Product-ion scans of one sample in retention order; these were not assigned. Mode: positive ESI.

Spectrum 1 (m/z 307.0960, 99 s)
84.0821 (12) 85.0830 (2) 123.0452 (3) 136.0623 (6) 139.0398 (100)
140.0429 (9) 151.0399 (7) 163.0411 (14) 169.0487 (5) 181.0524 (14)
182.0532 (3) 195.0653 (5) 207.9428 (8) 215.1397 (30) 216.1351 (2)
221.9878 (2) 230.9173 (8) 243.1709 (52) 244.1758 (10) 247.0632 (3)
248.9759 (5) 249.8751 (20) 250.8664 (3) 250.8873 (5) 262.1134 (6)
289.0717 (2)

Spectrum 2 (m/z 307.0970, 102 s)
139.0397 (100) 140.0435 (14) 140.0720 (6) 151.0439 (9) 153.0166 (3)
153.0542 (4) 155.0945 (2) 158.0867 (4) 163.0416 (19) 181.0363 (4)
181.0552 (5) 195.0624 (4) 215.1434 (5) 223.0543 (6) 228.0076 (3)
230.9082 (4) 230.9216 (6) 231.8646 (3) 233.0402 (4) 243.1712 (4)
245.0489 (3) 247.0577 (3) 247.8674 (2) 249.8740 (39) 250.8817 (6)
261.0420 (2) 265.9702 (5) 266.9737 (2)

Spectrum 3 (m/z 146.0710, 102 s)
72.9370 (12) 86.0050 (11) 88.9828 (8) 89.9399 (64) 91.0536 (37)
96.9631 (70) 102.0908 (14) 103.9564 (89) 104.9550 (17) 105.0373 (7)
105.9547 (77) 105.9826 (10) 108.9618 (7) 112.9568 (83) 113.9592 (10)
113.9678 (9) 114.9855 (20) 117.0722 (8) 118.0658 (100) 119.0495 (52)
119.0698 (7) 119.0851 (8) 121.0290 (10) 128.9508 (8) 130.0073 (8)
130.9669 (21) 131.0432 (9) 134.9217 (23)

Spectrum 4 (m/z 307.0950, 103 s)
123.0455 (5) 127.0381 (3) 139.0395 (100) 140.0409 (9) 141.0388 (3)
151.0388 (7) 152.0387 (3) 163.0401 (11) 164.0449 (4) 169.0503 (4)
181.0501 (15) 191.0149 (3) 202.0160 (2) 212.9094 (3) 221.9869 (5)
223.0603 (5) 229.8736 (2) 230.9154 (13) 231.8659 (3) 233.0444 (4)
245.0409 (3) 247.0650 (5) 247.8791 (3) 249.8731 (37) 250.8798 (10)
267.0201 (2) 289.0725 (2) 290.0694 (3)

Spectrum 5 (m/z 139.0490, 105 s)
60.9860 (8) 67.0521 (3) 68.9997 (4) 77.0020 (3) 78.9954 (3)
79.0198 (3) 80.9757 (5) 86.0055 (6) 93.0341 (4) 93.0692 (5)
96.9634 (6) 97.0275 (3) 97.9682 (11) 97.9984 (3) 98.9617 (100)
98.9850 (92) 99.9604 (4) 100.9571 (32) 101.9564 (3) 102.0132 (69)
108.9611 (4) 111.0077 (3) 111.0447 (25) 115.0524 (6) 116.9727 (3)
121.0301 (11) 122.0324 (4) 124.0565 (3)

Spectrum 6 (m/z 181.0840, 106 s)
95.9747 (4) 96.0558 (6) 97.9694 (75) 98.9630 (6) 98.9742 (2)
100.9329 (7) 113.9660 (6) 124.0517 (100) 125.0541 (10) 137.0837 (3)
139.9595 (2) 141.9590 (32) 163.0379 (2) 165.0178 (5)

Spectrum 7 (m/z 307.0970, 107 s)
95.0486 (4) 123.0448 (5) 127.0406 (5) 139.0396 (100) 140.0443 (9)
151.0420 (7) 163.0378 (8) 164.0405 (4) 165.0558 (3) 180.9586 (9)
182.0574 (3) 184.9893 (3) 201.0517 (8) 205.0481 (5) 208.9765 (3)
219.0613 (3) 221.9861 (16) 226.9787 (3) 229.0486 (19) 230.9219 (12)
231.0637 (4) 247.0585 (25) 249.8730 (24) 250.8804 (13) 261.0742 (4)
265.9743 (20) 275.0568 (10) 289.0623 (3)

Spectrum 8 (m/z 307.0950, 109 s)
139.0398 (100) 140.0440 (5) 149.0227 (4) 151.0390 (8) 153.0177 (6)
163.0428 (11) 180.9603 (12) 200.9050 (5) 203.0710 (13) 208.9747 (4)
221.9834 (26) 222.9931 (4) 229.0484 (23) 230.9154 (15) 231.0653 (5)
231.8620 (5) 247.0603 (36) 247.8817 (7) 249.0633 (4) 249.8736 (28)
250.8793 (7) 264.9679 (6) 265.9780 (18) 266.9798 (6) 275.0527 (15)
289.0676 (5) 290.1616 (4) 293.0660 (6)

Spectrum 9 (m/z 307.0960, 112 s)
123.0470 (2) 127.0403 (3) 139.0398 (100) 140.0423 (12) 147.0443 (3)
151.0373 (6) 163.0395 (13) 164.0429 (2) 169.0688 (6) 180.9596 (3)
181.0492 (7) 182.0508 (3) 221.9834 (13) 222.9879 (3) 223.0620 (2)
230.9171 (9) 247.0626 (4) 249.8722 (13) 249.9597 (3) 250.8825 (10)
257.0428 (2) 265.9660 (3) 265.9818 (4) 272.9247 (3) 289.0684 (6)
307.1001 (8)

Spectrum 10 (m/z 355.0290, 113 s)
123.0438 (21) 127.0393 (20) 139.0398 (100) 145.0491 (14) 163.0394 (52)
189.1241 (11) 191.0384 (12) 198.9782 (12) 218.9984 (17) 233.0323 (18)
241.0290 (11) 247.0598 (38) 253.8338 (12) 263.0580 (13) 272.9210 (20)
272.9866 (13) 288.8278 (13) 297.9875 (11) 314.0918 (16) 314.9543 (12)
314.9910 (18) 315.9943 (13) 317.0459 (10) 317.9844 (42) 329.1337 (13)
337.0047 (55) 337.9970 (20) 342.9879 (13)

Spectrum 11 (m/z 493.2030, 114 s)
158.0820 (9) 175.1089 (100) 176.1112 (10) 319.0817 (37) 320.0844 (6)

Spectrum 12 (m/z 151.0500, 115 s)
70.9419 (2) 70.9586 (3) 72.9381 (37) 77.0382 (9) 79.0551 (3)
95.0506 (11) 97.0669 (3) 105.0336 (5) 107.0495 (6) 111.9698 (5)
113.9644 (74) 123.0450 (100) 124.0484 (8) 125.0606 (8) 133.0291 (50)
134.0346 (6) 135.0440 (9)

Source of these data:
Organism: Camellia sinensis
Material: green tea
Data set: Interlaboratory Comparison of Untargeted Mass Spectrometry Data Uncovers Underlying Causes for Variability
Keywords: natural products, green tea, comparison
